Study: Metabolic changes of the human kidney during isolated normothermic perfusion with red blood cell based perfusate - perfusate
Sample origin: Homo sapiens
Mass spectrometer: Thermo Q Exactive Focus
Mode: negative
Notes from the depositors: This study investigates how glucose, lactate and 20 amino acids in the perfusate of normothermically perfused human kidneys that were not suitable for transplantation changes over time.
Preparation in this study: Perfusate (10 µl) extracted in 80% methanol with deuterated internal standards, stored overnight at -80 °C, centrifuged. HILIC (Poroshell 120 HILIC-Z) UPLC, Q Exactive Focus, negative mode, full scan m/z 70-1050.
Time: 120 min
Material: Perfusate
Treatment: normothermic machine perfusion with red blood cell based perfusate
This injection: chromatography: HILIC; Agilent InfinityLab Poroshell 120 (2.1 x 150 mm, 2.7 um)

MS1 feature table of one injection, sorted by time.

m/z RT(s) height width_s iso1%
96.977 1314 1.3e5 8 -
83.033 1314 1.2e5 146 -
140.986 1318 3.9e4 8 -
174.956 1319 4.2e4 2 -
169.834 1319 7.9e4 107 -
175.124 1319 5.8e4 133 -
257.939 1320 4.2e4 136 -
96.977 1320 1.3e5 4 -
174.956 1320 4.2e4 2 -
176.983 1321 8.7e4 241 -
159.075 1321 5.8e4 123 -
336.898 1322 5.9e4 159 -
125.900 1322 2.8e4 13 -
96.977 1322 1.2e5 3 -
174.956 1322 3.8e4 2 -
468.030 1323 5.3e4 136 -
174.955 1324 3.4e4 58 -
96.977 1326 1.2e5 3 -
187.051 1327 4.3e4 130 -
167.837 1329 7.1e4 105 -
145.051 1329 3.3e4 153 -
174.956 1329 3.3e4 18 -
96.977 1332 1.2e5 4 -
324.052 1333 6.2e4 147 -
76.970 1333 1.4e5 50 -
206.163 1335 2.9e4 151 -
125.900 1335 3.3e4 8 -
140.986 1336 4.5e4 41 -
248.080 1337 4.5e4 2 -
392.042 1337 2.9e4 158 -
98.967 1337 7.3e4 183 -
96.977 1339 1.3e5 11 -
96.977 1345 1.2e5 2 -
404.014 1345 6.0e4 134 -
111.020 1346 1.0e5 181 -
257.240 1347 3.9e4 118 -
96.977 1348 1.2e5 12 -
118.927 1348 7.1e4 237 -
394.868 1350 3.3e4 68 -
297.153 1350 3.1e4 118 -
131.010 1350 2.9e4 151 -
158.956 1351 8.0e4 132 -
81.046 1351 1.1e5 105 8
215.138 1351 4.0e4 128 -
161.072 1351 3.2e4 165 -
86.000 1352 9.1e4 126 -
118.005 1352 4.1e4 166 -
293.176 1352 3.5e4 135 -
201.122 1352 6.4e4 169 -
171.831 1355 4.4e4 108 -
214.135 1356 2.4e5 185 -
325.184 1356 8.3e4 119 20
130.087 1356 6.4e4 569 -
137.892 1356 3.2e4 77 -
147.056 1356 3.1e4 136 -
276.931 1357 1.2e5 128 -
270.088 1358 7.5e4 95 -
198.954 1358 6.7e4 147 -
219.175 1358 8.8e4 185 -
228.205 1360 3.5e4 81 -
163.008 1360 3.2e4 150 -
150.075 1360 3.6e4 122 -
214.859 1362 3.5e4 65 -
96.977 1363 1.1e5 15 -
214.047 1364 4.8e4 137 -
141.067 1364 2.9e4 93 -
316.890 1365 5.3e4 152 -
114.934 1365 1.0e5 251 -
196.853 1365 3.9e4 98 -
213.186 1365 2.8e4 173 -
123.056 1365 2.1e5 145 -
339.927 1365 3.0e4 89 -
125.900 1365 3.0e4 18 -
132.900 1366 6.3e4 98 -
298.913 1366 3.9e4 66 -
119.061 1367 6.8e4 136 -
133.002 1367 2.8e4 78 -
84.009 1368 1.1e5 161 -
172.088 1368 8.9e4 167 -
161.913 1368 1.1e5 102 -
152.035 1368 5.8e4 221 -
192.078 1368 3.5e4 118 -
178.963 1368 3.5e4 137 -
123.022 1368 3.0e4 17 -
339.200 1368 4.8e4 135 -
210.088 1369 1.3e5 119 -
241.217 1369 1.2e5 118 -
217.854 1369 7.1e4 77 -
150.112 1369 3.0e4 95 -
194.939 1370 3.0e4 111 -
134.973 1370 9.1e4 149 -
140.986 1370 4.4e4 19 -
135.895 1371 1.1e5 95 -
206.942 1372 2.4e5 136 -
248.973 1372 2.4e5 172 -
227.202 1372 2.0e5 135 -
205.160 1372 1.8e5 160 -
221.104 1372 1.7e5 130 -
322.055 1372 1.6e5 158 -
281.248 1372 1.5e5 113 22
194.093 1372 4.3e4 110 -
194.856 1372 4.2e4 93 -
279.233 1372 3.0e4 97 -
101.061 1372 1.1e5 201 -
129.092 1372 6.6e4 262 -
146.025 1373 5.7e4 136 -
135.093 1374 9.5e4 112 -
209.130 1374 3.7e4 93 -
258.921 1375 4.3e4 98 -
131.061 1375 3.9e4 115 -
180.078 1375 4.5e4 136 -
275.935 1375 3.3e4 119 -
187.107 1375 1.9e5 180 -
96.977 1375 1.1e5 6 -
311.168 1375 7.4e4 136 -
357.937 1375 4.5e4 64 -
126.905 1375 4.0e4 118 -
125.900 1375 2.8e4 6 -
145.077 1376 9.9e4 150 -
96.986 1376 7.3e4 158 -
137.072 1376 4.9e4 118 -
235.120 1376 4.5e4 122 -
371.055 1376 3.2e4 67 -
253.217 1376 1.1e5 124 -
189.140 1376 8.9e4 132 -
141.924 1376 3.4e4 64 -
349.074 1378 1.8e5 135 -
269.248 1378 6.4e4 118 -
160.935 1378 4.1e4 55 -
101.981 1378 3.4e4 64 -
116.010 1378 5.1e4 122 -
214.071 1379 2.2e5 223 -
151.051 1379 1.6e5 144 -
132.868 1379 1.5e5 126 -
148.096 1379 8.3e4 147 -
136.863 1379 3.5e4 110 -
245.895 1379 3.2e4 77 -
161.108 1379 9.3e4 130 11
243.899 1379 8.1e4 95 -
319.152 1379 3.8e4 90 -
134.080 1379 3.2e4 128 -
87.045 1380 8.4e4 188 -
333.131 1380 2.9e4 90 -
160.954 1380 7.2e4 129 -
